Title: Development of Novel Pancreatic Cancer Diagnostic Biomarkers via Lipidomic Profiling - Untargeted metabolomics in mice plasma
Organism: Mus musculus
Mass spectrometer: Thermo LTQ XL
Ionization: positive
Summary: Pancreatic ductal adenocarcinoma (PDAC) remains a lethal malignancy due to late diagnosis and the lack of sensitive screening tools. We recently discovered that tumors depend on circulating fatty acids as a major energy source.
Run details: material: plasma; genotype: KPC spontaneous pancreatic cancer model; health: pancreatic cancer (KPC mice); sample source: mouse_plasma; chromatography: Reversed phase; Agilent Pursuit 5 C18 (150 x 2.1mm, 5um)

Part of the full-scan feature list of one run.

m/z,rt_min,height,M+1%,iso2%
272.293,9.55,6.4e5,-,-
135.101,9.55,6.2e5,-,-
259.263,9.57,8.0e5,-,-
259.202,9.63,1.3e6,-,-
104.106,9.63,6.9e5,-,-
258.278,9.67,5.4e6,-,-
259.265,9.70,9.4e5,-,-
104.106,9.81,7.9e5,-,-
365.301,9.85,5.8e5,-,-
259.200,9.95,1.4e6,-,-
104.106,9.96,1.1e6,-,-
259.189,10.02,1.5e6,-,-
537.577,10.07,1.7e6,-,-
536.573,10.11,4.5e6,-,-
601.546,10.15,1.2e6,-,-
259.189,10.15,1.3e6,-,-
149.022,10.23,1.3e6,-,-
104.106,10.30,6.1e5,-,-
494.527,10.31,7.8e5,-,-
259.189,10.34,1.3e6,-,-
259.262,10.47,7.3e5,-,-
259.281,10.50,7.8e5,-,-
391.282,10.51,1.0e6,-,-
279.158,10.54,1.6e6,-,-
104.106,10.55,8.0e5,-,-
482.951,10.59,6.3e5,-,-
259.263,10.59,8.2e5,-,-
259.200,10.64,1.3e6,-,-
259.281,10.67,7.4e5,-,-
393.296,10.67,5.6e5,-,-
578.620,10.92,6.1e5,-,-
383.814,10.93,8.5e5,-,-
104.106,10.98,6.8e5,-,-
461.353,11.05,1.2e6,-,-
482.951,11.30,7.8e5,-,-
171.098,11.42,5.6e5,-,-
104.106,11.53,7.5e5,-,-
393.295,11.53,7.2e5,-,-
171.098,11.56,5.5e5,-,-
629.577,11.84,8.2e5,-,-
104.106,11.88,6.3e5,-,-
482.951,11.88,6.5e5,-,-
369.350,11.92,9.1e5,-,-
482.951,12.00,5.7e5,-,-
171.098,12.08,5.1e5,-,-
522.558,12.12,5.8e5,-,-
282.174,12.33,5.1e5,-,-
83.046,12.48,6.3e5,-,-
282.174,12.50,5.0e5,-,-
879.738,12.85,1.0e6,-,-
880.741,12.89,6.9e5,-,-
171.098,13.03,5.5e5,-,-
104.106,13.14,7.2e5,-,-
695.571,13.49,1.9e6,-,-
533.524,13.50,7.0e6,32,-
696.574,13.57,9.9e5,-,-
369.350,13.59,3.4e6,27,-
414.267,14.38,4.8e5,-,-
414.266,14.48,5.0e5,-,-
83.046,14.68,6.7e5,-,-
282.174,14.81,5.5e5,-,-
83.046,14.89,5.5e5,-,-
158.963,14.89,5.1e5,-,-
302.143,15.00,1.4e6,-,-
281.171,15.05,4.0e6,-,-
413.264,15.05,2.1e6,26,-
158.963,15.07,5.4e5,-,-
301.140,15.07,7.9e6,-,-
309.202,15.07,9.8e5,-,-
365.301,15.07,9.7e5,-,-
393.296,15.07,8.0e5,-,-
158.963,15.13,4.9e5,-,-
115.014,15.45,7.5e5,-,-
185.092,15.46,1.5e6,-,-
209.051,15.58,1.2e6,-,-
369.350,15.77,5.7e6,29,-
671.571,15.77,4.7e6,47,-
393.296,15.77,5.9e5,-,-
561.555,16.23,1.4e6,-,-
393.296,16.41,7.0e5,-,-
282.174,16.61,5.2e5,-,-
143.045,16.92,1.2e6,-,-
171.098,17.00,7.1e5,-,-
414.267,17.10,4.6e5,-,-
83.046,17.13,5.8e5,-,-
195.035,17.31,7.5e5,-,-
369.350,17.35,4.4e5,-,-
461.354,17.36,4.2e5,-,-
288.288,17.37,4.1e5,-,-
179.063,17.42,4.6e5,-,-
466.532,17.43,4.0e5,-,-
226.950,17.52,3.5e6,-,-
294.937,17.52,7.2e5,-,-
158.963,17.53,2.5e6,-,-
90.976,17.53,1.3e6,-,-
362.925,17.53,5.9e5,-,-
83.046,17.57,1.2e6,-,-
134.117,17.58,5.5e5,-,-
118.122,17.60,4.9e5,-,-
220.934,17.66,5.4e5,-,-
288.921,17.66,4.1e5,-,-
152.946,17.71,6.5e5,-,-
279.158,17.72,4.2e5,-,-
163.027,17.74,5.9e5,-,-
116.985,17.74,5.0e5,-,-
145.016,17.76,7.6e6,-,-
205.074,17.76,6.2e6,7,-
189.096,17.76,3.8e6,12,-
161.065,17.76,1.1e6,-,-
129.039,17.76,1.0e6,-,-
177.043,17.76,7.9e5,-,-
274.974,17.76,5.8e5,-,-
185.092,17.86,3.7e5,-,-
143.045,17.86,3.4e5,-,-
115.241,18.09,3.1e5,-,-
149.022,18.14,3.8e5,-,-
391.282,18.24,2.9e5,-,-
195.035,18.25,3.2e5,-,-
115.239,18.25,3.1e5,-,-
149.022,18.36,4.6e5,-,-
177.042,18.36,2.6e5,-,-
185.092,18.36,2.6e5,-,-
115.242,18.37,3.1e5,-,-
149.116,18.45,2.8e5,-,-
149.035,18.51,5.1e5,-,-
391.282,18.73,2.2e5,-,-
149.037,18.91,5.0e5,-,-
149.116,18.91,2.8e5,-,-
115.237,18.96,3.0e5,-,-
149.116,19.27,3.0e5,-,-
149.034,19.51,5.7e5,-,-
149.116,19.51,2.6e5,-,-
195.035,19.65,2.7e5,-,-
149.116,19.68,3.0e5,-,-
205.085,19.73,2.8e5,-,-
302.143,19.94,3.3e5,-,-
